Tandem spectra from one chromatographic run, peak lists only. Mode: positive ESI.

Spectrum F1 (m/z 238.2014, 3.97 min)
181.053; 2,
193.097; 100,
193.858; 2,
196.054; 2,
220.102; 12,
221.163; 11

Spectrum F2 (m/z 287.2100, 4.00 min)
97.005; 4,
125.000; 2,
155.118; 5,
160.977; 2,
177.068; 100,
222.969; 2,
224.965; 2,
255.181; 8,
270.182; 1,
287.208; 59

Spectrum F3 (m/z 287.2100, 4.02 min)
176.978; 100,
181.117; 4,
184.203; 28,
208.104; 5,
227.117; 5,
228.186; 16,
242.196; 11,
255.098; 26,
269.183; 60,
270.102; 21

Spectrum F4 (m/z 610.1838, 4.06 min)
149.045; 16,
221.084; 27,
239.095; 12,
281.051; 15,
285.010; 30,
299.062; 18,
355.070; 100,
400.985; 10,
415.038; 11,
418.995; 6

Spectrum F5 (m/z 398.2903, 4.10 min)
299.308; 13,
317.324; 44,
321.122; 6,
325.248; 12,
335.235; 100,
353.131; 85,
356.651; 9,
366.200; 7,
380.368; 23,
381.270; 18

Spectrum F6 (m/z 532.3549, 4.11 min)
93.058; 2,
211.861; 3,
214.103; 2,
319.106; 4,
321.687; 2,
357.057; 2,
375.172; 100,
431.235; 79,
487.296; 22,
532.357; 4

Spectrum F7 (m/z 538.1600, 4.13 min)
149.045; 100,
151.042; 28,
281.051; 64,
282.051; 25,
283.049; 60,
299.062; 72,
300.062; 37,
301.059; 94,
346.974; 38,
417.036; 28

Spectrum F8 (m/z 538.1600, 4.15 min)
281.004; 9,
282.003; 4,
283.097; 12,
505.099; 32,
519.776; 3,
521.132; 100

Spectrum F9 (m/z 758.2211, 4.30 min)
149.045; 70,
221.084; 38,
225.043; 24,
239.095; 15,
281.051; 65,
299.062; 100,
341.019; 46,
355.070; 41,
359.029; 62,
415.036; 51

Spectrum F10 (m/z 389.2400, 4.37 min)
116.071; 12,
130.086; 3,
185.128; 2,
199.144; 9,
243.133; 5,
245.150; 5,
288.192; 50,
314.208; 2,
357.212; 3,
389.240; 100

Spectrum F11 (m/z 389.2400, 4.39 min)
185.161; 6,
199.081; 21,
243.190; 12,
288.181; 100,
314.251; 12,
326.246; 4,
343.314; 3,
344.351; 4,
357.279; 13,
371.110; 6

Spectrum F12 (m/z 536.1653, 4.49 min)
149.045; 56,
167.055; 13,
221.084; 12,
223.063; 12,
281.051; 74,
299.062; 100,
341.018; 10,
344.976; 22,
359.028; 16,
415.037; 44

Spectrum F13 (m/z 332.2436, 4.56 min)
85.104; 13,
145.103; 13,
255.160; 29,
256.205; 10,
273.238; 12,
274.283; 26,
288.145; 22,
291.321; 15,
315.143; 100,
316.174; 17

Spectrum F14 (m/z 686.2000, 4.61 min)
341.111; 9,
343.008; 16,
355.075; 13,
356.094; 11,
357.155; 9,
371.194; 6,
429.066; 44,
430.112; 36,
431.089; 100,
668.683; 7

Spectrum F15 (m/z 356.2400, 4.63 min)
153.139; 15,
177.134; 16,
195.139; 12,
268.064; 14,
293.160; 29,
297.108; 12,
311.192; 100,
315.834; 66,
338.184; 54,
339.159; 50

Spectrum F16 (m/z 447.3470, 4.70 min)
99.106; 12,
141.037; 60,
148.899; 8,
289.111; 100,
307.225; 35,
384.175; 10,
402.251; 9,
429.224; 13,
430.255; 7,
431.113; 57

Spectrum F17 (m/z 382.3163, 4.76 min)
103.134; 82,
175.164; 46,
309.063; 11,
319.215; 17,
336.281; 7,
337.282; 61,
346.318; 11,
347.233; 8,
364.251; 100,
365.163; 35

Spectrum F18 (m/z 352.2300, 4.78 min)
97.016; 10,
101.135; 10,
123.149; 9,
231.073; 10,
278.199; 13,
289.176; 59,
292.152; 10,
307.161; 63,
334.209; 100,
335.249; 19

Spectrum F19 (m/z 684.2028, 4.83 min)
149.045; 30,
221.084; 39,
225.043; 29,
239.095; 19,
285.010; 24,
299.063; 16,
341.018; 65,
355.070; 61,
359.029; 100,
429.088; 31

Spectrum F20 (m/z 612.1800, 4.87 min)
149.045; 28,
221.084; 30,
285.010; 26,
287.005; 17,
299.063; 17,
301.059; 20,
355.070; 61,
356.071; 32,
357.068; 100,
402.983; 15

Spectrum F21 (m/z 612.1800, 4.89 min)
221.111; 7,
283.071; 5,
355.086; 61,
356.082; 38,
357.047; 100,
371.140; 5,
373.157; 7,
579.236; 9,
594.532; 9,
595.264; 7

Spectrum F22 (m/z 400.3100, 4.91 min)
255.102; 26,
256.106; 48,
274.119; 14,
300.169; 7,
301.248; 12,
319.298; 19,
337.239; 100,
355.211; 38,
382.369; 17,
383.311; 17

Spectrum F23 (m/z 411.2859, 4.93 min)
285.348; 14,
291.018; 14,
314.274; 24,
366.306; 45,
369.167; 62,
370.087; 26,
375.252; 17,
379.374; 17,
393.340; 100,
394.462; 46

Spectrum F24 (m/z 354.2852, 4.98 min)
103.022; 100,
175.069; 70,
267.010; 4,
291.176; 3,
294.298; 3,
309.210; 17,
312.958; 2,
318.307; 2,
336.242; 11,
337.204; 35

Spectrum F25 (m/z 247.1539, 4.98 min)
96.110; 29,
117.885; 25,
135.909; 29,
198.912; 22,
201.130; 29,
203.032; 53,
215.118; 100,
229.156; 39

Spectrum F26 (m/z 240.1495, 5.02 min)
151.963; 19,
169.176; 17,
181.196; 28,
195.160; 88,
196.081; 20,
199.000; 46,
204.246; 16,
212.103; 35,
222.094; 100,
223.133; 24

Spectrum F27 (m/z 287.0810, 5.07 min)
124.921; 4,
177.034; 100,
227.189; 7,
229.278; 6,
241.232; 5,
242.214; 8,
245.191; 9,
252.240; 4,
269.168; 41,
270.188; 24

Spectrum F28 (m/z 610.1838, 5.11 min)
149.045; 18,
221.084; 27,
239.095; 13,
281.051; 14,
285.010; 29,
299.062; 19,
355.070; 100,
400.985; 11,
415.037; 10,
418.995; 7

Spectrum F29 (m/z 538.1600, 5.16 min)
149.045; 100,
151.042; 27,
281.051; 70,
282.051; 33,
283.049; 77,
299.062; 90,
300.062; 44,
301.059; 94,
346.974; 38,
417.035; 81

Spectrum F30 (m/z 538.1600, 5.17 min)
281.009; 7,
282.062; 6,
283.041; 11,
433.191; 1,
475.411; 2,
493.188; 2,
504.074; 2,
505.120; 37,
519.765; 4,
521.131; 100

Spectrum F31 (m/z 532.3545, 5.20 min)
106.856; 3,
126.935; 3,
207.017; 3,
250.785; 3,
319.110; 21,
375.172; 100,
431.235; 24,
436.081; 3,
455.423; 3,
500.118; 3

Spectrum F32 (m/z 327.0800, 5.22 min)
98.984; 40,
153.070; 1,
162.127; 1,
174.992; 13,
233.036; 1,
251.001; 2,
327.078; 100

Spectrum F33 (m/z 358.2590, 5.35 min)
137.125; 24,
155.090; 41,
156.088; 56,
296.265; 22,
300.245; 74,
314.315; 100,
317.831; 30,
327.219; 26,
341.294; 71,
342.149; 27

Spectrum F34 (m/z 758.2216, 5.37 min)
149.045; 88,
221.083; 38,
225.043; 26,
281.051; 82,
299.062; 100,
341.018; 50,
355.070; 47,
359.029; 75,
415.037; 57,
429.089; 25

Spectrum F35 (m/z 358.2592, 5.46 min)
85.009; 26,
137.129; 38,
155.074; 78,
179.186; 24,
281.238; 32,
295.164; 41,
299.127; 71,
313.212; 100,
341.260; 52,
358.260; 77

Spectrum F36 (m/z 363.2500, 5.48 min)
99.023; 30,
148.984; 23,
247.050; 100,
265.152; 21,
287.260; 4,
303.232; 6,
327.155; 9,
345.157; 35,
346.240; 10,
355.069; 6

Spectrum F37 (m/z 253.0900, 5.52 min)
177.002; 4,
193.080; 8,
195.086; 12,
196.981; 22,
207.264; 11,
208.148; 6,
211.123; 16,
225.216; 9,
235.159; 100,
236.118; 5

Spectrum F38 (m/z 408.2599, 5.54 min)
123.091; 10,
278.180; 24,
307.032; 21,
327.207; 13,
331.286; 10,
345.261; 41,
363.243; 100,
376.285; 11,
390.310; 71,
391.256; 32

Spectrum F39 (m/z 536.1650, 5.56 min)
149.045; 57,
167.055; 12,
221.084; 12,
223.063; 10,
281.051; 75,
299.062; 100,
341.018; 9,
344.977; 23,
359.029; 16,
415.037; 44

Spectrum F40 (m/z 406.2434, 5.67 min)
123.023; 9,
276.101; 19,
307.090; 100,
325.193; 13,
332.271; 8,
343.124; 37,
361.218; 24,
364.119; 7,
388.208; 57,
389.221; 21

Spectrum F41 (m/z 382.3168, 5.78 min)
103.076; 10,
119.072; 1,
182.049; 11,
194.049; 6,
250.112; 100,
251.117; 2,
279.266; 1,
320.271; 1,
334.860; 1

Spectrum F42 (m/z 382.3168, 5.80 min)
103.064; 100,
175.125; 54,
250.041; 49,
251.048; 8,
301.272; 6,
319.084; 15,
337.307; 51,
340.975; 5,
364.304; 59,
365.191; 35

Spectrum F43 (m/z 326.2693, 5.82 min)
147.058; 4,
174.906; 17,
245.216; 5,
250.954; 100,
263.182; 9,
267.167; 12,
281.195; 23,
291.017; 4,
308.211; 45,
309.251; 14

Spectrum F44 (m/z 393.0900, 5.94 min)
113.059; 1,
151.016; 1,
155.011; 10,
163.017; 1,
175.016; 1,
239.046; 1,
267.004; 1,
337.024; 71,
366.840; 1,
393.087; 100

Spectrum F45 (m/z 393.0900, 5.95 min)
149.040; 5,
151.112; 5,
154.954; 21,
239.183; 5,
280.245; 7,
335.400; 4,
337.041; 100,
338.001; 5,
348.167; 7,
375.371; 24

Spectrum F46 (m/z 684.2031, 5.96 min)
149.045; 53,
221.084; 43,
225.043; 38,
239.095; 16,
281.052; 13,
285.009; 31,
299.061; 20,
341.018; 56,
355.069; 25,
359.029; 100

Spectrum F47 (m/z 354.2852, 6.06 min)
103.055; 100,
175.048; 79,
255.132; 1,
266.998; 2,
291.229; 1,
294.040; 2,
309.238; 5,
336.328; 10,
337.196; 34,
337.806; 1

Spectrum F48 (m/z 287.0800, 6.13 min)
176.991; 100,
185.145; 6,
223.068; 8,
227.098; 10,
231.076; 7,
241.180; 6,
242.155; 8,
259.314; 6,
269.100; 31,
270.231; 30

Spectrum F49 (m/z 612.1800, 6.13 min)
149.045; 25,
221.084; 27,
239.094; 17,
285.010; 28,
287.007; 20,
299.062; 18,
301.059; 17,
355.070; 62,
356.070; 39,
357.067; 100

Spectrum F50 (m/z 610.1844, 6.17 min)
149.045; 16,
221.084; 26,
239.095; 14,
281.051; 15,
285.010; 32,
299.062; 18,
355.070; 100,
400.985; 11,
415.036; 10,
418.996; 7

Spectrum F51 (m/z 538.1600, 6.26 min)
149.045; 100,
151.042; 29,
167.056; 24,
281.052; 54,
282.051; 24,
283.049; 62,
299.062; 79,
300.062; 36,
301.059; 92,
346.974; 46

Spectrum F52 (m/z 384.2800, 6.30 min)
103.128; 59,
163.108; 100,
175.134; 79,
187.190; 38,
205.116; 30,
307.212; 31,
325.276; 34,
337.260; 78,
339.220; 91,
367.331; 39

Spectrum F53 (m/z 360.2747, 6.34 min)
85.033; 31,
145.000; 40,
163.149; 9,
181.104; 17,
199.085; 14,
283.171; 46,
297.204; 9,
301.172; 100,
315.113; 21,
343.235; 10

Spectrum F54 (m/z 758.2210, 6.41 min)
149.045; 84,
221.084; 31,
225.043; 41,
239.094; 22,
281.051; 73,
285.010; 32,
299.062; 100,
341.018; 42,
344.977; 35,
359.029; 74

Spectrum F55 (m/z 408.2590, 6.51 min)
99.115; 24,
111.149; 17,
123.127; 36,
157.007; 17,
278.255; 23,
282.293; 38,
345.212; 78,
363.184; 98,
390.341; 100,
391.255; 31

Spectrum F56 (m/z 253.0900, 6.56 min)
151.148; 8,
175.093; 8,
177.122; 9,
193.196; 11,
195.044; 15,
197.232; 15,
207.187; 15,
210.999; 26,
217.171; 24,
235.131; 100

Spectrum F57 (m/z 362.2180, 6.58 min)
99.111; 43,
148.983; 17,
247.069; 100,
265.111; 18,
302.252; 5,
303.207; 5,
317.388; 5,
319.252; 4,
321.223; 5,
345.256; 27

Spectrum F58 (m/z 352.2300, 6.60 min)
97.067; 21,
113.076; 17,
123.102; 12,
131.081; 16,
255.179; 14,
278.204; 14,
289.044; 91,
307.198; 35,
334.237; 100,
335.197; 32

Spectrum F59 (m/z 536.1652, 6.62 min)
149.045; 55,
167.056; 13,
221.085; 11,
223.064; 10,
281.052; 73,
299.062; 100,
341.018; 10,
344.977; 21,
359.029; 14,
415.037; 43

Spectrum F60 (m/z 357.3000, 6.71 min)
113.149; 11,
114.990; 50,
132.870; 13,
227.006; 26,
245.147; 100,
294.252; 12,
299.071; 11,
312.241; 16,
315.734; 14,
339.121; 21

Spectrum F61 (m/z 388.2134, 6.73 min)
163.058; 26,
225.122; 4,
269.141; 5,
283.213; 4,
307.316; 6,
325.276; 38,
343.102; 100,
353.126; 5,
370.229; 16,
371.246; 27

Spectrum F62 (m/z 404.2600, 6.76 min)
169.193; 14,
183.066; 10,
241.163; 21,
307.278; 11,
323.359; 17,
325.357; 18,
341.280; 90,
359.179; 100,
386.366; 57,
387.251; 27

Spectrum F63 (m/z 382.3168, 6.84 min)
103.037; 100,
175.115; 48,
203.088; 5,
222.229; 5,
319.304; 10,
322.295; 10,
337.153; 74,
347.286; 7,
364.346; 26,
365.297; 16

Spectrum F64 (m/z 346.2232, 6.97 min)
113.014; 91,
216.195; 1,
226.241; 1,
283.249; 3,
300.022; 3,
301.120; 100,
301.975; 2,
304.080; 2,
328.193; 8,
329.161; 11

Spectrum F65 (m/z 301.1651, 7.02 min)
227.132; 18,
240.221; 100,
241.019; 9,
245.107; 13,
256.266; 20,
257.226; 27,
259.900; 52,
273.231; 15,
283.198; 62,
284.304; 15

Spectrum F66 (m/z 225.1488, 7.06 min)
111.137; 6,
123.114; 5,
129.135; 4,
147.192; 3,
149.162; 4,
151.141; 9,
165.135; 6,
207.135; 100,
207.904; 5,
209.149; 5

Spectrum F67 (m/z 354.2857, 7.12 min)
87.096; 1,
103.051; 100,
163.039; 1,
175.048; 71,
267.011; 2,
291.223; 1,
294.290; 1,
309.303; 6,
336.335; 7,
337.189; 36

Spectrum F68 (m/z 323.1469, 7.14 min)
209.131; 7,
251.190; 11,
263.208; 7,
265.202; 8,
267.237; 8,
277.328; 13,
278.172; 19,
281.920; 8,
305.266; 100,
306.123; 10

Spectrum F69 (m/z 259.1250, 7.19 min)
175.125; 31,
199.073; 40,
203.152; 62,
213.193; 28,
214.117; 21,
215.886; 28,
227.217; 61,
231.202; 22,
241.171; 76,
242.142; 100

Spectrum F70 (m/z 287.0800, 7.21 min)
177.012; 100,
187.103; 6,
205.013; 4,
213.058; 3,
227.229; 5,
231.054; 6,
245.261; 6,
255.168; 6,
269.150; 29,
270.100; 19

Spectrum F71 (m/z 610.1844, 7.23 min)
149.045; 13,
221.084; 26,
239.095; 13,
281.051; 14,
285.010; 31,
299.062; 19,
355.070; 100,
400.984; 11,
415.037; 8,
418.996; 7

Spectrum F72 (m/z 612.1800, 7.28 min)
149.045; 21,
221.084; 30,
239.095; 15,
281.052; 15,
285.010; 31,
287.006; 24,
299.062; 14,
355.070; 67,
356.071; 40,
357.068; 100

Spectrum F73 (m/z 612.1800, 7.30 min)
221.107; 4,
281.089; 5,
355.040; 51,
356.019; 34,
357.032; 100,
417.115; 4,
556.146; 5,
579.101; 10,
594.149; 7,
595.234; 9

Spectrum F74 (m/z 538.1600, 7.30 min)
149.045; 84,
151.042; 26,
281.051; 57,
282.052; 29,
283.049; 76,
299.062; 93,
300.062; 42,
301.059; 100,
346.975; 31,
417.035; 84

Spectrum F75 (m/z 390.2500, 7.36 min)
169.148; 25,
199.187; 17,
260.221; 38,
309.214; 24,
311.141; 17,
327.181; 91,
329.664; 28,
345.256; 100,
372.321; 99,
373.294; 53

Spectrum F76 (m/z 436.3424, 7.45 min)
306.205; 5,
322.872; 6,
324.971; 5,
355.256; 3,
373.152; 5,
376.106; 3,
391.328; 100,
418.271; 17,
419.316; 5,
436.348; 2

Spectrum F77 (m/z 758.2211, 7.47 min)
149.045; 91,
167.056; 21,
221.084; 31,
225.042; 35,
281.051; 73,
285.010; 25,
299.062; 100,
341.018; 55,
344.976; 35,
359.029; 70

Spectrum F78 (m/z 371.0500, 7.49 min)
111.044; 4,
116.968; 15,
129.055; 4,
159.016; 3,
195.036; 100,
268.950; 9,
310.997; 10,
329.007; 10,
353.044; 4,
371.054; 6

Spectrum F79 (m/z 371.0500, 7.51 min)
128.970; 37,
146.989; 23,
195.043; 10,
241.048; 33,
259.119; 100,
311.160; 7,
326.137; 9,
328.967; 38,
353.240; 15,
355.157; 42

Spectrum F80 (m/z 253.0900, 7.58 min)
123.043; 7,
169.038; 4,
193.107; 8,
195.094; 15,
197.158; 12,
207.156; 12,
211.084; 25,
217.200; 14,
225.205; 7,
235.185; 100

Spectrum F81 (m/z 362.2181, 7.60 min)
149.074; 16,
241.153; 6,
247.060; 100,
265.167; 27,
282.132; 4,
300.144; 4,
303.111; 5,
318.187; 7,
321.898; 5,
345.156; 19

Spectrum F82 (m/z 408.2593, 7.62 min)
97.122; 17,
99.101; 17,
282.211; 21,
345.109; 63,
349.346; 31,
350.290; 17,
363.174; 86,
373.306; 16,
390.290; 100,
391.261; 40

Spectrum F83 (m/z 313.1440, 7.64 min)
91.044; 19,
149.031; 12,
183.045; 18,
205.085; 100,
239.067; 25,
253.250; 34,
267.220; 8,
271.340; 24,
295.175; 61,
296.208; 11

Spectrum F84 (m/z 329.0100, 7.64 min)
98.984; 100,
174.992; 22,
176.989; 11,
195.036; 3,
251.001; 3,
252.998; 3,
255.121; 1,
268.264; 2

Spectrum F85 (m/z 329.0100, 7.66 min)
174.980; 10,
176.993; 6,
250.975; 53,
252.985; 100,
255.189; 3,
268.301; 5,
283.270; 5,
284.162; 5,
311.269; 10,
312.329; 2

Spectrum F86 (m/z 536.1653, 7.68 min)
149.045; 54,
167.055; 13,
221.084; 12,
223.063; 10,
281.051; 78,
299.062; 100,
341.018; 10,
344.976; 23,
359.028; 15,
415.037; 44

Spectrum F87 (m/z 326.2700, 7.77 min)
175.009; 12,
250.997; 100,
251.778; 7,
263.225; 5,
266.192; 6,
267.217; 5,
281.280; 29,
284.353; 7,
308.285; 26,
309.207; 16

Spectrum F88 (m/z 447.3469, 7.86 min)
141.116; 67,
149.048; 9,
289.049; 100,
307.221; 28,
343.203; 7,
384.289; 8,
391.173; 16,
402.360; 5,
429.355; 23,
431.140; 80

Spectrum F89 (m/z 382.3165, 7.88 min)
103.030; 100,
175.118; 54,
296.243; 4,
319.337; 14,
324.177; 5,
337.221; 53,
338.118; 5,
346.220; 9,
364.190; 37,
365.370; 34

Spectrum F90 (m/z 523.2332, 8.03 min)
281.136; 16,
439.060; 17,
460.254; 32,
465.344; 49,
477.985; 23,
481.945; 18,
487.299; 19,
504.216; 37,
505.257; 100,
506.181; 35

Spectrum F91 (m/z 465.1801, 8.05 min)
331.114; 4,
377.168; 3,
387.182; 71,
388.177; 3,
409.122; 46,
420.181; 3,
433.163; 100,
446.662; 3,
447.414; 4,
448.147; 8

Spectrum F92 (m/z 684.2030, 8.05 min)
149.045; 29,
221.084; 34,
225.043; 30,
239.094; 15,
285.009; 21,
299.061; 17,
341.018; 63,
355.070; 58,
359.029; 100,
429.088; 36

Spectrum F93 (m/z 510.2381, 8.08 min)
117.010; 7,
181.026; 5,
321.029; 8,
331.131; 100,
369.183; 13,
377.092; 45,
387.194; 51,
409.118; 12,
433.154; 87,
465.180; 16

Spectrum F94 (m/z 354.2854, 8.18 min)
103.068; 100,
175.054; 69,
267.079; 2,
291.192; 2,
296.315; 1,
309.298; 5,
336.404; 7,
337.227; 35

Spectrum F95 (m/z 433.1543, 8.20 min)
275.182; 4,
289.020; 4,
293.182; 4,
318.937; 3,
320.935; 38,
322.920; 19,
377.090; 55,
387.204; 17,
388.208; 100,
415.311; 9

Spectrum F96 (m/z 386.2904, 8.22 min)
183.179; 20,
207.229; 9,
287.230; 9,
323.172; 82,
327.208; 22,
331.166; 100,
340.398; 13,
341.262; 82,
368.191; 40,
369.195; 38

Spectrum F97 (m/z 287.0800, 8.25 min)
175.062; 8,
177.017; 100,
225.022; 8,
227.124; 8,
231.126; 11,
242.125; 7,
245.134; 13,
251.217; 5,
269.153; 44,
270.249; 16

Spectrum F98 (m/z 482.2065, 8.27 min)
377.323; 10,
383.231; 10,
403.277; 11,
419.210; 40,
424.080; 8,
426.233; 25,
437.264; 50,
446.111; 11,
464.238; 100,
465.223; 79

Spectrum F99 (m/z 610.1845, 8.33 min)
149.045; 17,
221.084; 29,
239.095; 13,
281.052; 16,
285.010; 31,
299.062; 19,
355.070; 100,
400.985; 12,
415.037; 8,
418.995; 7

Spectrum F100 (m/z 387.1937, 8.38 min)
101.060; 4,
175.016; 44,
176.019; 20,
227.046; 3,
231.078; 9,
232.081; 11,
275.068; 11,
276.072; 15,
331.131; 28,
332.134; 100

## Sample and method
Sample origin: Mus musculus
Acquired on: LTQ Orbitrap Velos
Study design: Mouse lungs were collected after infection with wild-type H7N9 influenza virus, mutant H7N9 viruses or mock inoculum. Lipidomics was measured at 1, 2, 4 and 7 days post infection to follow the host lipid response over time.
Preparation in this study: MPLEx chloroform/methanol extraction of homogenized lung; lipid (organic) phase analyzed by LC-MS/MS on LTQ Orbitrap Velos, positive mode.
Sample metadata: time: 4 days; method: lipidomics LC-MS/MS positive mode, LTQ Orbitrap Velos; material: lung
Dataset: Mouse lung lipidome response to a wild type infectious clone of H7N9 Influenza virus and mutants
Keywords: omics, lipidomics, H7N9
